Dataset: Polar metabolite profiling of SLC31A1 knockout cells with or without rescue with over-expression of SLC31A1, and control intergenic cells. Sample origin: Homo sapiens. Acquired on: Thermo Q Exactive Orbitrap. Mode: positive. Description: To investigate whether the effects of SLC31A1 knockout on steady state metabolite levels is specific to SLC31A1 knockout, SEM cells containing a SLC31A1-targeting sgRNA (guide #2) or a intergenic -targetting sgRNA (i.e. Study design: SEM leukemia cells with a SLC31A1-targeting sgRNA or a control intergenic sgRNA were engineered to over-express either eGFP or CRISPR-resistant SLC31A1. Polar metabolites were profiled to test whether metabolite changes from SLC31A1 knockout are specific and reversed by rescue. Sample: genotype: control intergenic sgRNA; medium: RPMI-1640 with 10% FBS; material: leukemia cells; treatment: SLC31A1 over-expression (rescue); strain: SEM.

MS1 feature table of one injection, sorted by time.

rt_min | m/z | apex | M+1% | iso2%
0.46 | 203.104 | 3.1e5 | - | -
0.46 | 223.119 | 3.1e5 | - | -
0.46 | 221.103 | 3.0e5 | - | -
0.46 | 203.093 | 2.8e5 | - | -
0.46 | 250.130 | 2.8e5 | - | -
0.46 | 196.108 | 2.7e5 | - | -
0.46 | 201.113 | 2.5e5 | - | -
0.46 | 176.082 | 2.5e5 | - | -
0.46 | 226.109 | 2.4e5 | - | -
0.46 | 268.131 | 2.4e5 | - | -
0.46 | 255.135 | 2.3e5 | - | -
0.46 | 261.146 | 2.2e5 | - | -
0.46 | 207.088 | 2.2e5 | - | -
0.46 | 182.104 | 2.2e5 | - | -
0.46 | 248.114 | 2.1e5 | - | -
0.46 | 222.099 | 2.0e5 | - | -
0.46 | 160.087 | 2.0e5 | - | -
0.46 | 189.077 | 1.8e5 | - | -
0.46 | 219.135 | 1.8e5 | - | -
0.46 | 253.120 | 1.8e5 | - | -
0.49 | 119.082 | 2.0e6 | - | -
0.49 | 87.092 | 1.9e6 | - | -
0.49 | 128.118 | 1.5e6 | - | -
0.49 | 167.093 | 8.6e5 | - | -
0.49 | 155.093 | 8.4e5 | - | -
0.49 | 86.079 | 6.7e5 | - | -
0.49 | 153.077 | 4.1e5 | - | -
0.49 | 86.084 | 4.1e5 | - | -
0.49 | 194.118 | 3.8e5 | - | -
0.49 | 102.066 | 3.4e5 | - | -
0.49 | 76.039 | 2.4e5 | - | -
0.49 | 158.092 | 2.3e5 | - | -
0.66 | 153.113 | 1.8e6 | - | -
0.66 | 128.118 | 1.4e6 | - | -
0.66 | 87.092 | 1.1e6 | - | -
0.66 | 114.103 | 5.3e5 | - | -
0.66 | 167.129 | 4.5e5 | - | -
0.71 | 194.118 | 3.7e5 | - | -
0.84 | 194.118 | 3.8e5 | - | -
0.99 | 194.117 | 3.8e5 | - | -
1.18 | 211.180 | 4.8e5 | - | -
1.18 | 199.217 | 2.0e5 | - | -
1.20 | 141.077 | 4.9e5 | - | -
1.23 | 194.117 | 3.4e5 | - | -
1.29 | 87.092 | 1.0e6 | - | -
1.29 | 153.113 | 9.8e5 | - | -
1.29 | 128.118 | 7.5e5 | - | -
1.31 | 103.087 | 2.4e6 | - | -
1.31 | 119.081 | 1.2e6 | - | -
1.31 | 86.084 | 2.7e5 | - | -
1.42 | 194.118 | 4.8e5 | - | -
1.50 | 195.088 | 3.6e5 | - | -
1.50 | 183.088 | 2.5e5 | - | -
1.53 | 103.087 | 1.6e6 | - | -
1.56 | 87.398 | 1.8e6 | - | -
1.56 | 385.274 | 1.7e6 | 33 | -
1.56 | 885.548 | 1.3e6 | 74 | -
1.56 | 812.544 | 1.1e6 | 60 | -
1.56 | 339.289 | 6.2e5 | - | -
1.56 | 217.120 | 5.3e5 | - | -
1.56 | 930.605 | 4.7e5 | - | -
1.56 | 233.115 | 2.4e5 | - | -
1.58 | 788.542 | 1.6e6 | 46 | -
1.58 | 577.519 | 1.5e6 | 34 | -
1.58 | 625.519 | 1.5e6 | - | -
1.58 | 629.550 | 1.4e6 | 60 | -
1.58 | 884.544 | 1.4e6 | - | -
1.58 | 762.529 | 1.3e6 | 56 | -
1.58 | 538.519 | 1.1e6 | - | -
1.58 | 653.550 | 6.4e5 | - | -
1.58 | 928.590 | 6.3e5 | 72 | -
1.58 | 869.373 | 6.2e5 | 51 | -
1.58 | 930.426 | 5.8e5 | - | -
1.61 | 887.564 | 2.0e6 | 50 | -
1.61 | 859.605 | 1.8e6 | - | -
1.61 | 820.584 | 1.7e6 | 49 | -
1.61 | 902.576 | 1.6e6 | 56 | -
1.61 | 90.066 | 1.5e6 | - | -
1.61 | 814.560 | 1.5e6 | 49 | -
1.61 | 654.332 | 1.4e6 | 41 | -
1.61 | 918.372 | 1.2e6 | 51 | -
1.61 | 357.214 | 1.0e6 | - | -
1.61 | 864.575 | 6.2e5 | - | -
1.61 | 601.519 | 3.2e5 | - | -
1.64 | 880.587 | 2.1e6 | 67 | -
1.64 | 771.573 | 1.9e6 | - | -
1.64 | 778.538 | 1.8e6 | - | -
1.64 | 767.578 | 1.8e6 | - | -
1.64 | 742.538 | 1.7e6 | 46 | -
1.64 | 89.842 | 1.6e6 | - | -
1.64 | 663.454 | 1.5e6 | - | -
1.64 | 878.570 | 1.3e6 | 56 | -
1.64 | 822.599 | 1.2e6 | 71 | -
1.64 | 89.618 | 1.0e6 | - | -
1.64 | 92.733 | 9.5e5 | - | -
1.64 | 436.342 | 8.3e5 | - | -
1.64 | 89.954 | 8.0e5 | - | -
1.64 | 498.804 | 7.9e5 | - | -
1.64 | 279.159 | 7.8e5 | - | -
1.64 | 901.345 | 7.8e5 | - | -
1.64 | 686.202 | 7.6e5 | - | -
1.64 | 90.290 | 6.9e5 | - | -
1.64 | 92.507 | 6.6e5 | - | -
1.64 | 803.634 | 6.1e5 | - | -
1.64 | 802.595 | 5.8e5 | - | -
1.64 | 87.287 | 5.8e5 | - | -
1.64 | 775.545 | 5.8e5 | - | -
1.64 | 92.620 | 5.7e5 | - | -
1.64 | 888.648 | 5.4e5 | - | -
1.64 | 92.844 | 5.0e5 | - | -
1.64 | 863.564 | 4.9e5 | - | -
1.64 | 722.597 | 4.4e5 | - | -
1.64 | 194.084 | 3.7e5 | - | -
1.66 | 684.203 | 1.6e6 | - | -
1.66 | 728.522 | 1.2e6 | 53 | -
1.66 | 603.535 | 1.2e6 | - | -
1.66 | 664.457 | 1.2e6 | - | -
1.66 | 84.396 | 1.2e6 | - | -
1.66 | 86.952 | 9.2e5 | - | -
1.66 | 92.509 | 9.0e5 | - | -
1.66 | 90.178 | 8.2e5 | - | -
1.66 | 828.552 | 8.2e5 | - | -
1.66 | 818.569 | 8.1e5 | 68 | -
1.66 | 410.254 | 8.0e5 | - | -
1.66 | 336.326 | 7.7e5 | - | -
1.66 | 852.554 | 7.6e5 | - | -
1.66 | 87.621 | 7.5e5 | - | -
1.66 | 824.579 | 6.9e5 | - | -
1.66 | 774.542 | 6.5e5 | - | -
1.66 | 846.599 | 6.0e5 | - | -
1.66 | 82.955 | 5.6e5 | - | -
1.66 | 88.289 | 4.2e5 | - | -
1.66 | 611.184 | 4.2e5 | - | -
1.69 | 546.400 | 2.4e6 | 34 | -
1.69 | 678.507 | 2.2e6 | 39 | -
1.69 | 700.572 | 2.1e6 | - | -
1.69 | 754.537 | 2.1e6 | 47 | -
1.69 | 760.513 | 1.8e6 | - | -
1.69 | 824.615 | 1.6e6 | 43 | -
1.69 | 749.530 | 1.6e6 | - | -
1.69 | 90.066 | 1.6e6 | - | -
1.69 | 740.523 | 1.5e6 | - | -
1.69 | 729.590 | 1.3e6 | - | -
1.69 | 300.198 | 1.3e6 | - | -
1.69 | 87.176 | 1.2e6 | - | -
1.69 | 676.549 | 1.2e6 | - | -
1.69 | 665.531 | 1.2e6 | - | -
1.69 | 338.342 | 1.1e6 | - | -
1.69 | 764.559 | 1.1e6 | 44 | -
1.69 | 89.841 | 1.0e6 | - | -
1.69 | 866.661 | 9.2e5 | - | -
1.69 | 98.984 | 8.9e5 | - | -
1.69 | 78.504 | 7.4e5 | - | -
1.69 | 752.521 | 7.3e5 | - | -
1.69 | 759.222 | 7.2e5 | - | -
1.69 | 81.618 | 7.2e5 | - | -
1.69 | 732.486 | 7.1e5 | - | -
1.69 | 89.617 | 6.9e5 | - | -
1.69 | 826.630 | 6.9e5 | - | -
1.69 | 86.950 | 6.8e5 | - | -
1.69 | 90.176 | 6.8e5 | - | -
1.69 | 738.542 | 6.5e5 | - | -
1.69 | 760.676 | 6.4e5 | - | -
1.69 | 89.730 | 5.8e5 | - | -
1.69 | 738.506 | 5.7e5 | - | -
1.69 | 92.731 | 5.5e5 | - | -
1.69 | 82.950 | 5.4e5 | - | -
1.69 | 777.616 | 5.1e5 | - | -
1.69 | 85.842 | 4.9e5 | - | -
1.69 | 82.954 | 4.9e5 | - | -
1.69 | 89.728 | 4.9e5 | - | -
1.69 | 82.727 | 4.6e5 | - | -
1.69 | 81.170 | 4.4e5 | - | -
1.69 | 85.841 | 4.3e5 | - | -
1.69 | 82.727 | 4.2e5 | - | -
1.69 | 85.394 | 4.1e5 | - | -
1.69 | 81.617 | 4.1e5 | - | -
1.69 | 190.145 | 4.1e5 | - | -
1.69 | 79.841 | 4.1e5 | - | -
1.72 | 776.555 | 2.5e6 | 67 | -
1.72 | 87.509 | 2.1e6 | - | -
1.72 | 84.283 | 1.8e6 | - | -
1.72 | 764.523 | 1.8e6 | 38 | -
1.72 | 81.506 | 1.7e6 | - | -
1.72 | 882.602 | 1.6e6 | 51 | -
1.72 | 81.504 | 1.3e6 | - | -
1.72 | 605.550 | 1.2e6 | 48 | -
1.72 | 458.348 | 1.2e6 | - | -
1.72 | 760.526 | 9.9e5 | - | -
1.72 | 692.523 | 9.5e5 | - | -
1.72 | 676.455 | 9.3e5 | - | -
1.72 | 786.676 | 9.2e5 | - | -
1.72 | 378.248 | 9.1e5 | - | -
1.72 | 84.395 | 9.0e5 | - | -
1.72 | 90.065 | 8.9e5 | - | -
1.72 | 714.543 | 8.6e5 | - | -
1.72 | 810.559 | 8.5e5 | - | -
1.72 | 87.174 | 8.2e5 | - | -
1.72 | 84.732 | 8.0e5 | - | -
1.72 | 870.693 | 7.6e5 | - | -
